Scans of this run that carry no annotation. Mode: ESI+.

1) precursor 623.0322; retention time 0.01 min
125.990 | 15.8,
333.950 | 19.5,
351.957 | 20.7,
354.943 | 16.0,
393.970 | 26.8,
415.971 | 25.7,
455.984 | 41.9,
457.981 | 16.4,
475.989 | 24.9,
477.988 | 58.2,
540.007 | 98.6,
541.005 | 19.7,
558.016 | 32.9,
623.030 | 100.0

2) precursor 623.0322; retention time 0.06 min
247.938 | 12.6,
331.957 | 16.1,
333.948 | 12.2,
351.974 | 12.4,
393.970 | 15.9,
415.971 | 15.9,
455.988 | 20.7,
475.996 | 15.6,
477.987 | 19.9,
496.003 | 15.6,
540.005 | 100.0,
541.010 | 19.1,
558.018 | 39.1,
623.029 | 90.9

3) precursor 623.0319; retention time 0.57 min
274.937 | 14.4,
291.940 | 16.1,
331.950 | 26.3,
333.949 | 22.7,
353.948 | 17.3,
393.979 | 35.2,
415.972 | 28.8,
455.985 | 39.4,
475.989 | 20.6,
477.991 | 38.4,
540.008 | 98.2,
541.017 | 33.8,
558.019 | 39.0,
623.031 | 100.0

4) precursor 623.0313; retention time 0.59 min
289.939 | 24.2,
291.926 | 13.5,
353.948 | 14.5,
393.970 | 29.0,
413.976 | 16.0,
455.990 | 17.3,
457.987 | 21.5,
475.993 | 27.8,
476.988 | 21.9,
477.994 | 42.9,
540.007 | 100.0,
558.013 | 38.4,
621.243 | 14.8,
623.033 | 93.1

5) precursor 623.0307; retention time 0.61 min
289.947 | 28.0,
331.952 | 23.0,
351.957 | 32.4,
353.952 | 36.9,
393.972 | 17.4,
413.974 | 25.3,
415.976 | 19.7,
455.987 | 46.3,
475.996 | 21.9,
477.996 | 36.0,
540.010 | 90.8,
541.018 | 18.1,
558.017 | 55.0,
623.034 | 100.0

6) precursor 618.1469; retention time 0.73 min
127.091 | 45.5,
150.061 | 50.9,
247.113 | 45.0,
353.036 | 45.9,
360.057 | 69.8,
414.033 | 91.0,
462.144 | 100.0,
486.140 | 52.7,
540.003 | 63.5,
546.162 | 76.1,
554.134 | 56.7,
572.136 | 54.9,
582.135 | 57.7,
618.145 | 74.3

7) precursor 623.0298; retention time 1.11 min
186.966 | 26.8,
291.933 | 25.2,
336.955 | 24.1,
373.959 | 21.1,
393.971 | 42.0,
415.977 | 23.4,
455.984 | 58.5,
475.996 | 48.9,
477.988 | 21.6,
519.999 | 22.3,
540.006 | 86.9,
541.014 | 27.3,
558.017 | 23.2,
623.035 | 100.0

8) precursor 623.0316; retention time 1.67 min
289.945 | 15.2,
329.959 | 23.0,
336.950 | 17.2,
351.962 | 15.8,
393.965 | 18.8,
413.966 | 18.2,
415.974 | 26.2,
416.971 | 17.7,
455.994 | 29.7,
477.990 | 61.6,
540.007 | 100.0,
541.005 | 19.5,
558.011 | 36.6,
623.030 | 86.6

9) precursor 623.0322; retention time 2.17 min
106.000 | 14.8,
331.953 | 16.1,
351.959 | 17.1,
395.966 | 12.6,
413.983 | 19.0,
455.986 | 15.6,
456.045 | 14.8,
476.001 | 34.6,
477.992 | 65.4,
540.005 | 100.0,
541.008 | 29.2,
542.011 | 17.6,
558.017 | 40.9,
623.035 | 94.6

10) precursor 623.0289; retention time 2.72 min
248.977 | 20.3,
274.931 | 22.0,
292.935 | 15.2,
393.970 | 31.1,
413.973 | 18.0,
415.973 | 22.0,
455.980 | 52.9,
457.983 | 18.2,
475.997 | 18.2,
477.988 | 51.3,
540.005 | 83.2,
541.009 | 26.7,
558.019 | 32.9,
623.029 | 100.0

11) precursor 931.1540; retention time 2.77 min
81.036 | 37.3,
161.063 | 17.3,
162.066 | 16.1,
194.127 | 17.6,
207.076 | 24.2,
268.147 | 18.4,
305.050 | 100.0,
385.078 | 25.9,
387.082 | 15.6,
483.067 | 17.6,
593.386 | 20.1,
627.127 | 15.9,
671.056 | 17.0,
678.580 | 16.4

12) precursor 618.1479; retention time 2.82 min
95.067 | 27.7,
129.072 | 39.1,
131.003 | 49.2,
204.971 | 29.7,
360.056 | 37.9,
361.070 | 37.5,
393.977 | 28.1,
413.976 | 33.6,
414.037 | 56.2,
462.139 | 44.5,
540.006 | 100.0,
556.147 | 31.2,
558.020 | 29.3,
618.155 | 30.1

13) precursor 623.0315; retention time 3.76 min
279.851 | 10.9,
291.947 | 13.6,
353.956 | 11.3,
393.971 | 14.5,
413.981 | 15.9,
414.977 | 14.9,
455.985 | 19.0,
475.999 | 29.2,
477.995 | 42.8,
526.322 | 11.0,
540.005 | 65.8,
541.000 | 19.0,
558.017 | 21.9,
623.029 | 100.0

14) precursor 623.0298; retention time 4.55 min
176.159 | 22.2,
331.962 | 23.6,
393.970 | 33.5,
413.978 | 40.9,
414.959 | 20.5,
415.977 | 31.5,
455.986 | 36.1,
457.982 | 23.9,
477.995 | 45.5,
478.975 | 28.1,
540.006 | 100.0,
541.014 | 30.7,
558.015 | 38.7,
623.031 | 73.9

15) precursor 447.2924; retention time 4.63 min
112.990 | 25.0,
121.029 | 12.2,
160.066 | 14.1,
164.923 | 13.2,
170.099 | 15.4,
184.987 | 13.2,
186.081 | 13.5,
208.960 | 12.8,
216.121 | 13.2,
217.048 | 12.6,
236.111 | 12.2,
267.159 | 17.1,
412.218 | 14.1,
447.290 | 100.0

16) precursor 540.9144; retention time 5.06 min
153.001 | 17.3,
200.955 | 18.7,
202.952 | 16.8,
210.067 | 73.4,
274.027 | 10.5,
352.949 | 85.8,
354.945 | 100.0,
355.946 | 13.7,
379.034 | 65.7,
380.036 | 29.1,
381.030 | 78.7,
382.031 | 21.1,
444.923 | 9.3,
540.913 | 23.9

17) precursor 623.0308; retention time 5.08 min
291.940 | 24.4,
331.953 | 15.5,
371.976 | 15.1,
378.754 | 20.4,
393.970 | 23.8,
413.978 | 17.6,
415.966 | 18.1,
475.989 | 21.7,
477.987 | 43.5,
540.006 | 48.0,
541.010 | 17.2,
542.012 | 14.7,
558.011 | 28.9,
623.035 | 100.0

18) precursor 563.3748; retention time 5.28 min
142.945 | 9.9,
167.038 | 12.2,
204.027 | 9.2,
205.002 | 10.1,
242.110 | 9.5,
322.872 | 10.8,
335.160 | 9.0,
370.192 | 11.3,
376.174 | 9.2,
395.485 | 11.3,
404.945 | 9.5,
451.235 | 9.5,
518.154 | 10.8,
563.379 | 100.0

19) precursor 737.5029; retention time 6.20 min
159.106 | 12.1,
164.005 | 10.9,
184.075 | 11.7,
185.076 | 10.2,
429.158 | 12.3,
437.194 | 53.0,
438.195 | 33.4,
485.185 | 10.4,
537.010 | 10.4,
568.924 | 10.4,
592.404 | 11.3,
717.301 | 10.0,
721.060 | 10.0,
737.499 | 100.0

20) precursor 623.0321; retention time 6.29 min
111.997 | 13.6,
288.929 | 13.6,
289.955 | 15.7,
290.928 | 15.1,
351.960 | 16.4,
395.970 | 18.5,
413.975 | 23.4,
415.975 | 37.6,
477.988 | 25.5,
478.989 | 17.7,
540.008 | 64.7,
541.024 | 18.3,
558.014 | 24.1,
623.027 | 100.0

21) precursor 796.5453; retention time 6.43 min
199.145 | 28.5,
245.843 | 35.8,
261.143 | 28.5,
282.982 | 30.1,
300.893 | 33.2,
347.022 | 28.0,
413.879 | 33.2,
443.228 | 31.6,
532.978 | 31.6,
633.307 | 27.5,
689.738 | 29.5,
727.024 | 25.9,
794.220 | 30.1,
796.540 | 100.0

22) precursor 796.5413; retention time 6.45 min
88.044 | 20.7,
120.897 | 21.4,
130.981 | 21.4,
145.068 | 19.8,
167.085 | 18.9,
250.804 | 19.2,
292.222 | 18.3,
371.160 | 22.9,
389.138 | 21.1,
439.306 | 18.9,
483.098 | 18.3,
488.843 | 20.1,
747.447 | 18.3,
796.543 | 100.0

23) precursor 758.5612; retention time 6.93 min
61.041 | 11.2,
123.115 | 11.2,
129.102 | 9.9,
180.134 | 13.2,
184.002 | 13.0,
184.073 | 100.0,
184.101 | 23.7,
186.073 | 10.1,
301.134 | 10.1,
379.176 | 13.0,
385.211 | 12.1,
399.190 | 10.3,
489.322 | 12.8,
667.349 | 11.0

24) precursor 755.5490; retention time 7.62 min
101.057 | 13.3,
117.089 | 10.8,
129.100 | 11.1,
137.140 | 13.5,
157.121 | 10.9,
184.075 | 100.0,
184.107 | 13.3,
185.080 | 13.9,
211.032 | 10.9,
229.118 | 15.7,
242.290 | 11.1,
495.286 | 13.1,
502.322 | 11.3,
572.500 | 11.3

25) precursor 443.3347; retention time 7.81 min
102.087 | 14.9,
151.145 | 12.2,
164.923 | 13.0,
172.953 | 14.3,
184.074 | 13.2,
185.011 | 12.8,
188.066 | 15.3,
203.128 | 12.6,
253.149 | 12.0,
283.262 | 21.1,
359.232 | 16.1,
424.296 | 13.2,
440.407 | 11.2,
443.334 | 100.0

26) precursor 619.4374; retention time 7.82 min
104.105 | 24.7,
125.989 | 27.4,
250.911 | 23.5,
259.159 | 24.3,
268.991 | 22.4,
284.999 | 29.3,
351.942 | 25.1,
355.126 | 25.9,
373.959 | 37.8,
477.996 | 55.6,
478.969 | 37.1,
540.002 | 57.5,
558.015 | 30.5,
619.436 | 100.0

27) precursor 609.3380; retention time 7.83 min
98.066 | 7.7,
101.057 | 7.7,
121.064 | 7.4,
133.094 | 6.6,
157.112 | 6.5,
184.069 | 6.2,
242.284 | 6.2,
313.265 | 7.4,
337.296 | 6.7,
407.233 | 7.3,
413.260 | 8.4,
425.394 | 6.2,
467.375 | 10.6,
609.335 | 100.0

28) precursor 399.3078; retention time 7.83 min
111.995 | 13.3,
119.988 | 11.3,
124.933 | 10.4,
124.999 | 9.4,
129.075 | 12.9,
161.020 | 8.8,
184.074 | 10.0,
212.032 | 9.6,
253.146 | 10.7,
256.869 | 12.1,
280.886 | 9.2,
310.345 | 10.9,
339.241 | 7.6,
399.308 | 100.0

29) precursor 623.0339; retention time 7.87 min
93.110 | 19.6,
221.191 | 20.2,
264.270 | 27.0,
305.705 | 19.3,
353.967 | 20.2,
393.961 | 24.8,
413.978 | 26.1,
415.977 | 43.2,
455.987 | 23.3,
475.995 | 35.0,
478.003 | 33.7,
540.003 | 74.9,
541.008 | 22.1,
623.032 | 100.0

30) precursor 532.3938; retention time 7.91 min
101.091 | 68.5,
115.121 | 59.2,
117.090 | 66.6,
155.016 | 59.2,
155.073 | 69.4,
184.072 | 59.2,
203.089 | 59.2,
252.185 | 55.6,
264.156 | 65.7,
294.152 | 58.3,
321.235 | 57.4,
355.280 | 57.4,
530.395 | 65.7,
532.394 | 100.0

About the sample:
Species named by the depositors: Homo sapiens
Acquired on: maXis
Preparation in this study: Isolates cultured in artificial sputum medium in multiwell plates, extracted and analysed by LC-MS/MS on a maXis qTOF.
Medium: artificial sputum medium
Material: culture
Study: CF Strains ASM Media
